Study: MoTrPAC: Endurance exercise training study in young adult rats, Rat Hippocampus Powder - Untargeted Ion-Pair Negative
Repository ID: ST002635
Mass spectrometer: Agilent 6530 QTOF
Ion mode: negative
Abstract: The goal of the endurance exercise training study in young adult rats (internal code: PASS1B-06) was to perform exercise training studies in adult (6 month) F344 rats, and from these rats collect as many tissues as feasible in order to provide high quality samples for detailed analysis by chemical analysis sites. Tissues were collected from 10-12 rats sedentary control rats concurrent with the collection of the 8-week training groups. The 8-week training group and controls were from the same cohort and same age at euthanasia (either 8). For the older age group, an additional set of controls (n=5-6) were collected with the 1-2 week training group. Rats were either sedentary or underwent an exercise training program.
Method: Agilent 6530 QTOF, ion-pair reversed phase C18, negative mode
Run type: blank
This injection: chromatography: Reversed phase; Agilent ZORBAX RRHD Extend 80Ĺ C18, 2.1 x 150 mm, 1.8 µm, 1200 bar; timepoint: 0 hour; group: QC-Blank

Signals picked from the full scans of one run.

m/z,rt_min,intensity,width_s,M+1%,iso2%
748.798,3.61,8.2e2,15,-,-
572.940,3.61,7.5e2,13,-,-
596.956,3.61,7.2e2,20,-,-
822.938,3.61,6.7e2,6,-,-
482.982,3.63,1.2e3,27,-,-
536.927,3.63,7.0e2,11,-,-
840.815,3.63,6.1e2,7,-,-
730.834,3.65,1.1e3,9,-,-
628.872,3.65,1.0e3,7,-,-
552.881,3.65,9.3e2,43,-,-
834.902,3.65,8.9e2,17,-,-
540.970,3.65,8.4e2,30,-,-
718.911,3.65,8.2e2,14,-,-
522.968,3.65,6.7e2,4,-,-
612.917,3.66,8.9e2,8,-,-
553.935,3.66,7.8e2,11,-,-
751.931,3.66,7.0e2,6,-,-
663.866,3.66,6.9e2,9,-,-
870.880,3.66,6.4e2,10,-,-
907.831,3.66,6.1e2,8,-,-
898.907,3.66,5.5e2,11,-,-
650.926,3.68,1.1e3,34,-,-
558.963,3.68,1.1e3,19,-,-
809.904,3.68,8.3e2,15,-,-
705.880,3.68,7.8e2,9,-,-
533.952,3.68,7.5e2,9,-,-
812.821,3.68,6.6e2,8,-,-
1033.983,3.68,6.6e2,7,-,-
796.958,3.68,6.5e2,14,-,-
623.882,3.68,6.4e2,16,-,-
562.986,3.70,1.2e3,40,-,-
616.926,3.70,1.1e3,14,-,-
554.880,3.70,9.8e2,9,-,-
821.849,3.70,6.6e2,18,-,-
102.976,3.71,1.1e3,52,-,-
692.914,3.71,1.1e3,60,-,-
634.884,3.71,9.4e2,10,-,-
594.932,3.71,9.2e2,17,-,-
694.918,3.71,9.1e2,10,-,-
754.878,3.71,7.9e2,14,-,-
771.904,3.71,7.3e2,6,-,-
634.945,3.73,8.4e2,7,-,-
729.895,3.73,7.9e2,6,-,-
655.968,3.73,7.2e2,27,-,-
890.830,3.73,6.1e2,7,-,-
810.902,3.73,6.0e2,7,-,-
678.894,3.73,5.8e2,8,-,-
722.959,3.75,5.7e2,23,-,-
611.919,3.76,8.2e2,5,-,-
614.981,3.76,7.3e2,9,-,-
613.916,3.78,8.5e2,25,-,-
514.957,3.78,6.9e2,5,-,-
776.911,3.78,6.7e2,5,-,-
766.819,3.78,6.1e2,7,-,-
758.929,3.78,5.9e2,10,-,-
574.951,3.80,1.4e3,24,-,-
611.926,3.80,9.7e2,13,-,-
710.888,3.80,8.3e2,6,-,-
647.897,3.80,7.2e2,12,-,-
789.849,3.80,6.0e2,6,-,-
471.936,3.80,5.4e2,6,-,-
199.851,3.81,8.3e2,8,-,-
573.967,3.83,1.1e3,27,-,-
711.920,3.83,9.8e2,7,-,-
532.921,3.83,9.6e2,48,-,-
622.975,3.83,9.1e2,18,-,-
594.943,3.83,7.8e2,14,-,-
689.908,3.83,7.6e2,7,-,-
746.799,3.83,5.8e2,10,-,-
965.998,3.83,5.7e2,8,-,-
720.824,3.83,5.6e2,9,-,-
532.926,3.85,9.4e2,14,-,-
640.961,3.85,8.4e2,8,-,-
136.892,3.85,8.2e2,12,-,-
596.954,3.85,7.6e2,12,-,-
141.017,3.86,1.3e3,49,-,-
291.989,3.86,6.5e2,9,-,-
695.899,3.86,6.4e2,11,-,-
712.879,3.88,7.2e2,15,-,-
732.936,3.88,7.1e2,10,-,-
666.858,3.88,6.3e2,4,-,-
894.839,3.88,6.2e2,8,-,-
674.942,3.90,1.2e3,44,66,-
957.970,3.90,9.4e2,6,-,-
447.921,3.90,9.0e2,30,-,-
527.925,3.90,6.6e2,10,-,-
688.913,3.90,6.2e2,7,-,-
767.807,3.90,5.7e2,9,-,-
134.895,3.91,1.2e3,12,-,-
705.883,3.91,1.0e3,7,-,-
787.882,3.91,7.5e2,30,-,-
707.873,3.91,6.0e2,6,-,-
829.864,3.91,5.8e2,13,-,-
661.858,3.91,5.8e2,6,-,-
658.831,3.91,5.7e2,6,-,-
710.882,3.93,1.1e3,15,-,-
118.925,3.93,1.0e3,40,-,-
680.962,3.93,1.0e3,15,-,-
492.950,3.93,8.4e2,11,-,-
634.881,3.95,9.8e2,11,-,-
